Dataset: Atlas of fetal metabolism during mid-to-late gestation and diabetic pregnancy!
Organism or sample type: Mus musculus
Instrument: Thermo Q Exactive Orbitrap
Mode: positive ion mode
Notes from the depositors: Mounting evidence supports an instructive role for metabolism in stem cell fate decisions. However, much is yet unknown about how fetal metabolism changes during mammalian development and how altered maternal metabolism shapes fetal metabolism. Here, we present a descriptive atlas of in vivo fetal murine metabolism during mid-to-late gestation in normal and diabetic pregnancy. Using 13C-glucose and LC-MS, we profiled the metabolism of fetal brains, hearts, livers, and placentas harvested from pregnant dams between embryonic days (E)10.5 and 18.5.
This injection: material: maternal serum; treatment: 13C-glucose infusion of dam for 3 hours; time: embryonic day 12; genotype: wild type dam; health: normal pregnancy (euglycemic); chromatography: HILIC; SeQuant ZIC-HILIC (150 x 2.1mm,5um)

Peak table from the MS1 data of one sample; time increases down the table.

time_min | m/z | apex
6.98 | 339.076 | 6.6e4
6.98 | 332.094 | 6.2e4
6.98 | 306.028 | 5.6e4
6.98 | 208.063 | 5.3e4
6.98 | 216.086 | 5.0e4
7.03 | 120.079 | 4.1e5
7.03 | 331.152 | 3.7e5
7.03 | 502.143 | 3.0e5
7.03 | 229.117 | 3.0e5
7.03 | 219.047 | 2.3e5
7.03 | 235.092 | 2.1e5
7.03 | 120.053 | 1.8e5
7.03 | 174.087 | 1.4e5
7.03 | 244.078 | 1.4e5
7.03 | 320.135 | 1.4e5
7.03 | 294.117 | 1.4e5
7.03 | 300.137 | 1.3e5
7.03 | 735.231 | 1.3e5
7.03 | 367.133 | 1.1e5
7.03 | 218.149 | 8.5e4
7.03 | 112.087 | 6.7e4
7.03 | 212.054 | 5.7e4
7.03 | 362.082 | 5.4e4
7.03 | 212.078 | 4.7e4
7.09 | 319.132 | 2.5e5
7.09 | 367.163 | 2.1e5
7.09 | 250.050 | 1.2e5
7.09 | 321.138 | 1.2e5
7.09 | 494.196 | 1.2e5
7.09 | 315.157 | 8.2e4
7.09 | 257.148 | 4.4e4
7.14 | 156.085 | 2.5e5
7.14 | 397.120 | 2.4e5
7.14 | 156.064 | 2.3e5
7.14 | 92.061 | 2.2e5
7.14 | 82.052 | 1.3e5
7.14 | 313.045 | 1.3e5
7.14 | 280.091 | 1.3e5
7.14 | 391.099 | 1.3e5
7.14 | 403.140 | 1.2e5
7.14 | 304.149 | 1.1e5
7.14 | 261.119 | 8.6e4
7.14 | 392.103 | 7.8e4
7.14 | 198.123 | 5.0e4
7.14 | 308.028 | 4.2e4
7.19 | 208.069 | 2.4e5
7.19 | 286.085 | 2.0e5
7.19 | 250.098 | 1.6e5
7.19 | 287.088 | 1.5e5
7.19 | 207.065 | 1.4e5
7.19 | 392.164 | 1.2e5
7.19 | 383.113 | 1.0e5
7.19 | 395.154 | 1.0e5
7.19 | 343.152 | 1.0e5
7.19 | 245.080 | 1.0e5
7.19 | 289.095 | 7.0e4
7.19 | 312.081 | 6.6e4
7.24 | 389.134 | 3.3e5
7.24 | 285.082 | 3.3e5
7.24 | 273.127 | 3.2e5
7.24 | 225.046 | 2.2e5
7.24 | 271.120 | 2.2e5
7.24 | 272.124 | 1.5e5
7.24 | 373.217 | 1.1e5
7.24 | 86.060 | 1.1e5
7.24 | 273.017 | 8.9e4
7.24 | 384.117 | 8.2e4
7.24 | 385.121 | 7.1e4
7.29 | 151.089 | 3.5e5
7.29 | 314.144 | 3.3e5
7.29 | 523.046 | 3.2e5
7.29 | 398.031 | 2.7e5
7.29 | 343.163 | 2.0e5
7.29 | 464.185 | 1.9e5
7.29 | 133.063 | 1.9e5
7.29 | 279.147 | 1.6e5
7.29 | 90.046 | 1.6e5
7.29 | 318.158 | 1.3e5
7.29 | 263.122 | 1.2e5
7.29 | 90.078 | 1.2e5
7.29 | 90.033 | 9.9e4
7.29 | 775.068 | 9.1e4
7.35 | 773.074 | 3.3e5
7.35 | 590.110 | 2.8e5
7.35 | 84.044 | 2.7e5
7.35 | 72.056 | 1.8e5
7.35 | 87.079 | 1.7e5
7.35 | 125.984 | 1.6e5
7.35 | 468.107 | 1.6e5
7.35 | 593.120 | 1.1e5
7.35 | 355.108 | 8.9e4
7.35 | 278.144 | 7.1e4
7.39 | 376.049 | 3.8e5
7.39 | 129.066 | 3.1e5
7.39 | 501.063 | 2.4e5
7.39 | 626.077 | 1.9e5
7.39 | 789.306 | 1.4e5
7.39 | 253.031 | 1.3e5
7.39 | 127.021 | 1.1e5
7.39 | 177.123 | 6.1e4
